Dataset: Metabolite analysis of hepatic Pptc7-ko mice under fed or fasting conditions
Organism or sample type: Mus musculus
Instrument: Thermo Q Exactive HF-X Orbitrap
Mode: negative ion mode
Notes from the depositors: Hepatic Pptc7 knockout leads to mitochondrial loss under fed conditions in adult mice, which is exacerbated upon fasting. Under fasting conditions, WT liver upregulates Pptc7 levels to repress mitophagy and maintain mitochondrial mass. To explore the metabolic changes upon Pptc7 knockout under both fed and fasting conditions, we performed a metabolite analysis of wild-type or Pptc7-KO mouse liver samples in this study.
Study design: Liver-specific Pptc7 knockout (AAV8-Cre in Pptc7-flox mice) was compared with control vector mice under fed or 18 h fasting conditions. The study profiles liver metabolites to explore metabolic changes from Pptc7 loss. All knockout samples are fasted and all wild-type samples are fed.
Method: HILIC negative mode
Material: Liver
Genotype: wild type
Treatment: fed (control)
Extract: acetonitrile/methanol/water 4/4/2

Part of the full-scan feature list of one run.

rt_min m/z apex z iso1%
6.69 390.1590 9.1e5 1 18
6.69 370.8684 4.5e6 1 28
6.69 311.9013 4.1e6 - -
6.69 111.0077 3.1e6 1 8
6.69 116.9275 2.4e6 - -
6.69 85.0033 2.2e6 - -
6.69 136.9903 1.6e6 - -
6.69 114.9352 1.2e6 - -
6.69 91.0291 1.1e6 - -
6.69 352.8575 7.6e5 1 28
6.69 822.5260 5.8e5 1 50
6.70 71.0127 2.0e6 - -
6.73 156.0657 1.9e6 - -
6.74 114.9352 1.0e6 - -
6.74 234.9285 9.7e5 - -
6.77 313.9307 1.1e6 - -
6.78 116.9275 2.4e6 - -
6.78 712.4922 2.0e6 - -
6.80 146.8493 6.0e5 - -
6.81 91.0291 1.0e6 - -
6.82 512.2685 1.6e6 1 31
6.82 117.0547 9.4e5 - -
6.82 713.4953 9.4e5 - -
6.82 500.2782 7.4e5 - -
6.83 294.8878 2.4e6 - -
6.83 430.8349 1.1e6 - -
6.83 796.5112 1.0e6 1 44
6.84 237.0910 3.3e6 1 10
6.84 156.0042 1.5e6 - -
6.86 156.9977 2.2e6 - -
6.86 214.9135 6.0e5 - -
6.87 235.9532 3.5e6 - -
6.87 293.9449 1.1e6 - -
6.87 274.8802 9.6e5 - -
6.87 148.9692 7.6e5 - -
6.88 209.0450 6.1e5 - -
6.89 207.9935 1.7e6 - -
6.90 135.9700 2.4e6 - -
6.90 116.0244 1.8e6 - -
6.90 167.9309 7.2e5 - -
6.90 91.0291 1.1e6 - -
6.90 157.0050 8.0e5 - -
6.91 94.9796 4.6e6 - -
6.91 93.0084 1.2e6 - -
6.91 476.2778 7.0e5 - -
6.92 173.9567 4.9e6 1 15
6.92 156.0004 3.3e6 - -
6.92 233.9776 7.6e5 - -
6.92 208.9339 6.9e5 - -
6.92 296.0732 6.1e5 - -
6.93 349.0762 2.3e6 1 16
6.93 124.0006 2.2e6 - -
6.93 85.0033 2.0e6 - -
6.93 256.0192 1.1e6 - -
6.94 524.2781 9.7e5 1 30
6.94 946.5785 7.4e5 - -
6.94 478.2937 6.1e5 - -
6.96 174.9539 3.6e6 - -
6.96 155.9460 1.2e6 1 14
6.97 156.9432 6.9e5 - -
6.99 176.0379 2.1e6 - -
6.99 452.2780 1.5e6 - -
6.99 480.3094 1.1e6 1 25
6.99 214.1079 9.8e5 - -
7.00 147.0289 6.9e5 - -
7.01 899.5661 9.1e5 1 49
7.02 170.9961 3.0e6 1 5
7.03 892.6065 3.8e6 1 51
7.03 890.5918 2.7e6 1 63
7.03 909.5498 1.3e6 1 57
7.03 508.2217 8.8e5 1 30
7.03 141.1235 6.5e5 - -
7.04 766.5393 4.0e6 - -
7.04 790.5376 3.5e6 1 57
7.04 847.5604 2.0e6 1 54
7.04 871.5342 1.2e6 - -
7.04 137.9856 1.2e6 - -
7.04 91.0291 1.1e6 - -
7.04 843.5493 1.0e6 1 55
7.04 881.5185 9.1e5 1 57
7.04 794.5717 9.1e5 1 52
7.04 867.5493 8.7e5 1 59
7.04 263.1399 7.1e5 - -
7.04 473.2824 6.2e5 1 37
7.07 111.0077 2.7e6 - -
7.07 162.0221 2.7e6 - -
7.07 85.0033 1.9e6 - -
7.07 872.5380 6.8e5 1 42
7.08 196.0278 5.2e6 - -
7.08 71.0128 2.3e6 - -
7.08 823.5611 2.1e6 1 50
7.08 838.5602 1.8e6 1 44
7.08 116.0244 1.8e6 - -
7.08 767.5427 1.7e6 1 75
7.08 229.1552 1.6e6 1 12
7.08 145.0133 1.3e6 - -
7.08 123.9010 1.2e6 - -
7.08 146.0271 9.4e5 - -
7.08 145.0690 7.0e5 - -
7.08 174.0116 6.6e5 - -
